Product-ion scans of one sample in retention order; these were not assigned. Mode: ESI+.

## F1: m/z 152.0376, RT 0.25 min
82.014 = 12
86.993 = 53
87.995 = 12
100.024 = 44
105.003 = 100
118.035 = 54
123.015 = 92
124.015 = 16
128.020 = 24
146.031 = 24

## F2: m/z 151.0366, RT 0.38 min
82.014 = 36
86.994 = 53
95.050 = 16
100.023 = 34
105.003 = 63
107.002 = 15
118.034 = 48
123.016 = 100
128.021 = 90
146.033 = 22

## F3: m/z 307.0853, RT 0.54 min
76.022 = 17
84.044 = 100
85.041 = 19
86.989 = 12
144.012 = 9
153.070 = 9
162.020 = 9
177.031 = 14
231.043 = 8
299.072 = 6

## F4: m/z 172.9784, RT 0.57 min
84.959 = 100
86.994 = 15
90.901 = 20
90.950 = 21
92.894 = 15
102.968 = 21
105.004 = 13
125.963 = 15
128.951 = 33
136.956 = 13

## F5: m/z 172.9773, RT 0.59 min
84.960 = 100
90.902 = 36
102.975 = 38
103.955 = 16
104.964 = 18
108.920 = 31
120.977 = 24
136.952 = 18
138.974 = 18
149.939 = 19

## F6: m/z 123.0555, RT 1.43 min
78.035 = 9
79.005 = 4
80.049 = 88
96.045 = 50
105.048 = 4
106.028 = 5
107.039 = 3
123.057 = 100

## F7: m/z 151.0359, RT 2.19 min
82.015 = 25
86.993 = 100
87.993 = 21
100.025 = 64
105.003 = 95
106.005 = 32
118.033 = 51
123.014 = 82
128.017 = 38
146.031 = 51

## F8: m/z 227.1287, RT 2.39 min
97.972 = 70
112.115 = 68
121.103 = 72
122.062 = 100
123.080 = 68
153.096 = 85
155.894 = 81
168.107 = 98
191.078 = 81
227.132 = 70

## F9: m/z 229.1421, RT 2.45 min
79.055 = 17
83.084 = 6
105.935 = 9
114.964 = 9
126.969 = 7
133.104 = 8
137.099 = 12
171.072 = 13
210.140 = 6
229.144 = 100

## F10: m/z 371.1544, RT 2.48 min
104.044 = 6
105.060 = 4
107.090 = 4
133.067 = 5
133.089 = 100
134.094 = 12
164.110 = 12
165.080 = 36
166.083 = 6
184.957 = 5

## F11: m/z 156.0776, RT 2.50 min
81.038 = 12
81.053 = 11
81.069 = 11
85.060 = 11
108.041 = 15
110.960 = 13
124.049 = 11
141.051 = 24
154.062 = 12
156.074 = 100

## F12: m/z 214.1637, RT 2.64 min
75.025 = 69
75.043 = 16
79.021 = 100
93.038 = 22
95.015 = 22
113.027 = 18
123.079 = 15
143.071 = 17
173.143 = 18
191.153 = 16

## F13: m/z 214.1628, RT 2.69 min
75.025 = 26
77.008 = 24
77.040 = 22
79.020 = 100
80.021 = 18
91.054 = 20
107.048 = 15
111.056 = 23
173.140 = 15
191.146 = 30

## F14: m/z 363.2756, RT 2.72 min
79.057 = 7
121.014 = 12
121.100 = 7
137.009 = 34
153.004 = 37
155.020 = 56
157.000 = 20
171.015 = 100
172.990 = 11
184.073 = 7

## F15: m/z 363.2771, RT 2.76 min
75.028 = 10
121.015 = 18
123.085 = 8
137.008 = 30
153.005 = 21
155.021 = 51
157.000 = 14
171.015 = 100
184.075 = 9
189.027 = 9

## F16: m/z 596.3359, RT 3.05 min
86.096 = 35
87.099 = 2
98.984 = 4
104.107 = 3
125.000 = 36
143.011 = 3
184.074 = 100
185.078 = 5
596.340 = 7

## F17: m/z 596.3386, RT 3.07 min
86.097 = 46
87.099 = 3
98.984 = 4
104.107 = 4
125.000 = 42
143.010 = 4
184.074 = 100
185.077 = 5
596.343 = 2

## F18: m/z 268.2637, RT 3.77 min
81.068 = 14
98.072 = 9
133.091 = 11
135.086 = 9
136.971 = 10
138.059 = 10
167.042 = 12
182.113 = 12
185.176 = 11
268.267 = 100

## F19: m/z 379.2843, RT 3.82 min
91.053 = 10
105.069 = 8
119.013 = 9
124.998 = 17
143.083 = 8
146.021 = 9
223.048 = 8
377.269 = 13
377.321 = 13
379.287 = 100

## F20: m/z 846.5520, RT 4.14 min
86.096 = 20
125.000 = 15
184.074 = 100
185.078 = 6

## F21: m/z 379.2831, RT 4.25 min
102.969 = 21
128.987 = 28
130.999 = 38
132.997 = 25
140.985 = 100
143.001 = 37
169.017 = 21
187.006 = 21
189.005 = 25
379.281 = 30

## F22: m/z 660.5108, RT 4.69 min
79.055 = 3
86.097 = 43
98.985 = 10
124.999 = 51
184.074 = 100
185.077 = 8

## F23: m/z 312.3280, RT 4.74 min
81.070 = 15
92.053 = 11
102.090 = 9
108.044 = 9
109.102 = 14
112.020 = 10
131.004 = 10
146.068 = 10
157.078 = 13
312.330 = 100

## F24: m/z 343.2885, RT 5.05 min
81.057 = 10
82.064 = 38
86.097 = 77
95.051 = 11
98.982 = 22
116.108 = 10
125.000 = 100
184.075 = 75
264.164 = 11
264.269 = 41

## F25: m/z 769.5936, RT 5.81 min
86.096 = 23
104.106 = 2
125.000 = 19
184.074 = 100
185.077 = 6
625.512 = 2

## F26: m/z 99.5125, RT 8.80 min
74.936 = 23
92.949 = 75
97.009 = 100
97.102 = 37

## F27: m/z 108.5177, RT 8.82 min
88.005 = 16
92.947 = 10
93.008 = 11
97.009 = 79
106.015 = 100

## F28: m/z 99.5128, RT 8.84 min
74.937 = 44
76.935 = 20
84.000 = 29
88.005 = 100
92.947 = 34
97.010 = 69
98.006 = 69

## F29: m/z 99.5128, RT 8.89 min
84.944 = 11
87.005 = 34
88.004 = 18
89.001 = 18
90.950 = 18
93.960 = 19
96.009 = 66
96.959 = 10
97.011 = 100
98.006 = 12

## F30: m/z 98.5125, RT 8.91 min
74.939 = 16
75.944 = 9
84.004 = 22
87.004 = 100
87.993 = 13
90.947 = 34
92.948 = 7
94.943 = 8
96.009 = 46
97.009 = 21

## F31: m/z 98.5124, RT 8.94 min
78.001 = 11
86.004 = 10
87.005 = 76
88.004 = 10
89.953 = 11
90.947 = 64
93.010 = 12
94.010 = 9
96.011 = 100
97.011 = 39

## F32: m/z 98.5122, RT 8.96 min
74.935 = 6
77.998 = 9
87.004 = 70
90.949 = 10
93.010 = 10
96.008 = 100
97.010 = 27

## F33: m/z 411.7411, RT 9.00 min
79.053 = 51
81.069 = 60
86.097 = 84
134.990 = 49
165.004 = 50
172.953 = 48
188.927 = 100
208.931 = 58
213.959 = 68
227.053 = 54

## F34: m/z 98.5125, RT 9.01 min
77.999 = 11
86.007 = 22
86.941 = 15
87.005 = 81
88.006 = 11
90.947 = 69
94.006 = 11
95.009 = 11
96.010 = 100
97.009 = 11

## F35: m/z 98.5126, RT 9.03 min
74.936 = 9
75.999 = 11
87.005 = 57
87.065 = 8
88.004 = 10
90.948 = 61
93.006 = 6
96.010 = 100
97.011 = 8

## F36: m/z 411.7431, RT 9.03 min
79.054 = 100
90.948 = 53
93.069 = 64
105.069 = 54
125.002 = 59
159.009 = 59
188.927 = 64
195.947 = 55
213.959 = 96
214.953 = 49

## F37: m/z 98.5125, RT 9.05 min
83.997 = 5
87.005 = 89
87.067 = 3
88.955 = 6
90.948 = 72
92.952 = 3
93.082 = 8
94.941 = 2
95.020 = 7
96.010 = 100

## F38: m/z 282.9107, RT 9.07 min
84.960 = 22
90.947 = 65
100.943 = 27
108.960 = 67
190.874 = 37
208.882 = 100
223.032 = 22
226.895 = 46
231.905 = 24
232.905 = 23

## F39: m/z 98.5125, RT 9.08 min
74.937 = 2
85.001 = 5
87.004 = 57
88.951 = 3
90.947 = 37
95.035 = 5
96.010 = 100

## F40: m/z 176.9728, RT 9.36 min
84.960 = 100
90.947 = 81
91.054 = 57
100.946 = 21
107.950 = 23
119.050 = 34
125.963 = 20
128.951 = 26
158.933 = 19
172.952 = 25

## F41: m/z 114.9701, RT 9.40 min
79.006 = 5
86.096 = 11
90.948 = 100
91.949 = 9
92.948 = 9
100.945 = 7
108.958 = 69

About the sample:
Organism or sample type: Mus musculus
Mass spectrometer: maXis
Study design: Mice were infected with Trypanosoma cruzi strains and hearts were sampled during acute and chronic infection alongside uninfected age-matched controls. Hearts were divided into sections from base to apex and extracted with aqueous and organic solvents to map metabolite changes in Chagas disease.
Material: heart tissue
Health: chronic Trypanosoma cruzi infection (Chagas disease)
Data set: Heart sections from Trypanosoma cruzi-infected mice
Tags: Trypanosoma cruzi, Chagas disease, heart sections, cell culture, parasite, acute
